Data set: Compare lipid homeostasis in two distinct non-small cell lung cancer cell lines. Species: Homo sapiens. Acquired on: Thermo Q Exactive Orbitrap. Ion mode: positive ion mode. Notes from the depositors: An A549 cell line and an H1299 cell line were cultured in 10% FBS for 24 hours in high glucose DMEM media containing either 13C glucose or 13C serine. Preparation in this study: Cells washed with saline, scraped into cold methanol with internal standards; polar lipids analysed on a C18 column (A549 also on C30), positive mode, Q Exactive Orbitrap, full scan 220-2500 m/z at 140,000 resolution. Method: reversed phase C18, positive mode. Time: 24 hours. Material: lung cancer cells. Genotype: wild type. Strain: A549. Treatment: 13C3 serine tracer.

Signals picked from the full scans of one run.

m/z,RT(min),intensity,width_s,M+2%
360.3616,11.00,3.0e5,16,-
237.0785,11.00,2.2e5,21,-
594.4851,11.01,6.6e5,5,-
852.5526,11.01,6.2e5,5,-
1419.0944,11.01,6.0e5,3,-
1840.0621,11.01,5.4e5,8,67
751.6476,11.01,5.3e5,4,-
848.7687,11.01,4.2e5,20,-
859.8054,11.01,3.2e5,7,-
325.1120,11.01,2.2e5,27,-
674.5825,11.03,2.7e6,5,-
692.5920,11.03,2.6e6,5,-
1408.1745,11.03,1.9e6,4,40
878.8155,11.03,1.2e6,37,-
875.5640,11.03,1.2e6,4,-
795.5468,11.03,9.5e5,9,-
495.5254,11.03,8.8e5,5,-
271.3116,11.03,8.7e5,4,-
512.5299,11.03,8.7e5,5,-
873.5443,11.03,7.2e5,9,-
600.5186,11.03,3.7e5,44,-
784.5089,11.04,2.3e6,14,-
897.5452,11.04,2.1e6,5,-
476.4012,11.04,9.1e5,63,-
989.4855,11.04,5.0e5,4,-
771.5569,11.04,3.9e5,8,-
831.4833,11.04,2.6e5,8,-
563.5384,11.04,2.4e5,4,-
397.3098,11.04,2.0e5,4,-
655.5556,11.06,2.3e6,7,-
800.5176,11.06,2.1e6,6,-
828.5527,11.06,1.0e6,8,-
915.5838,11.06,8.5e5,5,-
884.6049,11.06,4.4e5,5,-
807.4936,11.06,4.2e5,6,-
784.4627,11.06,4.0e5,6,-
662.5708,11.06,3.8e5,8,-
919.5273,11.06,3.4e5,3,-
1445.1115,11.06,3.1e5,4,-
959.5553,11.06,2.8e5,3,-
951.5305,11.06,2.7e5,5,-
1461.8621,11.06,2.6e5,7,-
575.5024,11.06,2.5e5,11,-
367.3194,11.06,2.3e5,11,-
601.4850,11.07,7.3e5,21,-
862.6244,11.07,3.8e5,6,-
796.5087,11.07,3.2e5,4,-
772.4627,11.07,2.8e5,3,-
803.4883,11.07,2.6e5,7,-
785.5108,11.08,1.7e6,13,-
750.5031,11.08,7.9e5,8,-
828.6173,11.08,3.8e5,10,-
883.7706,11.08,3.8e5,12,-
882.5111,11.08,2.7e5,8,-
836.5378,11.10,2.0e6,11,-
469.3280,11.10,1.6e6,6,-
809.5017,11.10,1.4e6,12,-
736.4896,11.10,1.0e6,6,-
662.5107,11.10,1.0e6,6,-
858.5233,11.10,1.0e6,7,-
883.5185,11.10,9.0e5,11,-
1486.8723,11.10,7.5e5,5,61
806.4913,11.10,5.3e5,9,-
857.5060,11.10,4.7e5,10,-
833.5091,11.10,4.4e5,10,-
842.5628,11.10,4.1e5,9,-
575.3584,11.10,3.3e5,13,-
851.7792,11.10,2.6e5,12,-
672.5397,11.10,2.4e5,15,-
423.2945,11.10,2.3e5,27,-
853.5034,11.10,2.1e5,6,-
835.5237,11.11,2.8e6,11,-
497.3807,11.11,2.7e6,15,-
447.3459,11.11,2.6e6,5,-
859.5186,11.11,1.8e6,10,-
553.3890,11.11,1.4e6,5,-
901.5781,11.11,8.4e5,10,-
1464.8916,11.11,4.7e5,5,54
1281.8381,11.11,4.6e5,9,-
732.9492,11.11,3.9e5,5,-
723.7080,11.11,3.6e5,6,-
790.5893,11.11,3.4e5,10,-
714.5423,11.11,3.2e5,5,-
820.5672,11.11,3.1e5,9,-
1094.6359,11.11,3.0e5,9,-
833.5732,11.11,2.8e5,11,-
1303.8206,11.11,2.8e5,5,-
307.1895,11.11,2.8e5,3,-
261.0873,11.11,2.6e5,15,-
925.5683,11.11,2.5e5,9,-
823.5762,11.11,2.4e5,10,-
367.1092,11.11,2.3e5,14,-
908.5318,11.11,2.2e5,13,-
744.4410,11.11,2.1e5,4,-
475.3987,11.13,2.6e6,96,-
724.7033,11.13,1.8e6,6,-
647.6423,11.13,9.5e5,4,-
768.4918,11.13,8.1e5,11,-
694.4786,11.13,4.8e5,6,-
832.5088,11.13,4.4e5,10,-
856.5071,11.13,4.3e5,9,-
900.5647,11.13,3.6e5,9,-
262.9808,11.13,3.0e5,15,-
827.5934,11.13,2.8e5,6,-
945.5425,11.13,2.7e5,11,-
547.4704,11.13,2.3e5,9,-
329.2417,11.13,2.3e5,13,-
688.4900,11.14,2.8e6,9,30
627.2861,11.14,2.2e6,5,-
743.6761,11.14,1.7e6,8,-
686.5098,11.14,1.2e6,7,-
810.4766,11.14,9.6e5,9,48
723.5770,11.14,8.4e5,5,-
710.4718,11.14,7.8e5,9,-
632.2414,11.14,6.6e5,4,-
734.4722,11.14,5.5e5,5,-
737.5544,11.14,4.8e5,6,-
991.5060,11.14,4.5e5,8,-
729.6546,11.14,4.2e5,6,-
474.4150,11.14,3.8e5,9,-
881.5062,11.14,3.7e5,11,-
384.3251,11.14,3.6e5,11,-
794.7210,11.14,2.9e5,15,-
871.5674,11.14,2.9e5,3,-
386.3407,11.14,2.5e5,5,-
825.5865,11.14,2.5e5,9,-
329.1563,11.14,2.4e5,9,-
532.4642,11.14,2.0e5,12,-
712.4905,11.16,2.1e6,6,-
934.5459,11.16,2.0e6,12,-
760.1993,11.16,6.6e5,6,65
620.4648,11.16,4.0e5,4,-
821.5682,11.16,3.6e5,9,-
884.7719,11.16,2.7e5,11,-
618.5530,11.17,1.1e6,16,-
758.7120,11.17,1.1e6,8,-
750.5647,11.17,8.8e5,5,-
682.4800,11.17,7.9e5,5,-
899.5590,11.17,6.9e5,13,-
877.5771,11.17,2.7e5,12,-
397.3100,11.17,2.4e5,4,-
385.3454,11.17,2.3e5,3,-
656.2976,11.18,1.0e6,5,-
367.3349,11.18,9.1e5,5,-
810.7531,11.18,4.2e5,7,-
957.5422,11.20,1.9e6,4,-
923.5605,11.20,1.4e6,14,-
498.3832,11.20,9.8e5,15,-
368.3878,11.20,9.7e5,5,-
983.5201,11.20,8.4e5,4,-
798.5236,11.20,4.7e5,6,-
769.4964,11.20,4.3e5,12,-
951.5310,11.20,4.1e5,3,-
961.5366,11.20,3.8e5,3,-
1484.9166,11.20,3.0e5,5,-
822.5702,11.20,2.9e5,9,-
849.7732,11.20,2.9e5,7,-
399.2497,11.20,2.7e5,9,-
826.5338,11.21,2.4e6,8,-
801.5368,11.21,1.3e6,18,-
366.1080,11.21,1.3e6,14,-
535.3654,11.21,1.1e6,67,-
1265.8450,11.21,1.1e6,6,105
822.5214,11.21,6.0e5,8,-
1289.8346,11.21,5.3e5,4,-
667.5675,11.21,4.2e5,3,-
994.5108,11.21,3.6e5,3,-
721.5831,11.21,3.4e5,4,-
1247.8341,11.21,2.8e5,3,-
744.5453,11.21,2.5e5,8,-
641.4780,11.21,2.5e5,11,-
778.5893,11.21,2.5e5,6,-
420.3185,11.21,2.5e5,4,-
699.2442,11.21,2.4e5,5,-
381.0782,11.21,2.0e5,11,-
617.5492,11.23,2.4e6,14,-
742.5347,11.23,2.2e6,16,-
691.5736,11.23,1.8e6,5,59
721.5457,11.23,1.1e6,10,-
777.5446,11.23,1.0e6,15,-
521.3804,11.23,9.2e5,4,-
873.5835,11.23,9.1e5,3,-
554.5132,11.23,8.9e5,4,-
564.4278,11.23,7.8e5,4,-
895.5667,11.23,6.4e5,4,-
327.2520,11.23,4.2e5,4,-
609.5913,11.23,4.0e5,5,-
411.3457,11.23,2.0e5,5,-
613.5537,11.24,1.8e6,5,-
679.5658,11.24,1.2e6,8,-
355.2830,11.24,7.1e5,5,-
789.5843,11.24,6.2e5,15,-
658.4778,11.24,5.7e5,7,-
689.5289,11.24,4.6e5,13,-
583.3233,11.26,9.0e5,8,-
676.4897,11.26,5.9e5,8,-
633.5620,11.26,5.9e5,7,-
226.0420,11.26,3.0e5,17,-
776.5433,11.27,1.8e6,18,-
882.6043,11.27,1.5e6,6,-
